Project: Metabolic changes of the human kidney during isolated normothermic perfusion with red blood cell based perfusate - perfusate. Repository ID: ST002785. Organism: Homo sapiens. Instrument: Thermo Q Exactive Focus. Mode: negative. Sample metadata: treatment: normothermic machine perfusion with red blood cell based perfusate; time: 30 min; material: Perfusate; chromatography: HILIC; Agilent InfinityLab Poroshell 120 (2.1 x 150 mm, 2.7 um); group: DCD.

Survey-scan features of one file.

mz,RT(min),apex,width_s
279.960,2.31,3.7e4,35
159.049,2.32,6.6e4,17
168.999,2.33,9.6e4,19
183.097,2.34,5.4e4,67
229.020,2.34,4.7e4,17
162.934,2.36,3.4e4,15
277.086,2.37,3.5e4,30
204.976,2.37,5.5e4,13
158.091,2.41,4.0e4,25
162.934,2.41,3.7e4,7
136.863,2.42,1.5e5,76
197.031,2.46,3.8e4,22
248.080,2.52,3.6e4,8
162.933,2.53,3.4e4,4
136.899,2.54,4.8e4,2
343.025,2.57,9.6e4,17
177.128,2.65,1.5e5,16
242.176,2.67,1.6e5,41
149.060,2.67,3.5e4,24
278.153,2.68,4.9e4,19
113.061,2.70,4.1e4,25
293.054,2.70,4.5e4,19
198.080,2.72,3.6e4,18
159.155,2.73,7.7e4,7
249.063,2.73,4.4e4,15
159.157,2.76,5.8e4,1
159.049,2.78,6.6e4,4
222.080,2.80,7.0e4,64
159.155,2.81,5.0e4,9
90.019,2.81,4.4e4,38
159.050,2.82,4.6e4,2
272.883,2.82,3.4e4,6
147.045,2.85,5.9e4,15
279.056,2.85,3.5e4,17
136.898,2.86,5.8e4,6
176.859,2.86,3.9e4,79
216.961,2.88,7.0e4,20
171.004,2.88,7.2e4,45
124.991,2.90,2.5e5,37
88.012,2.91,6.3e4,35
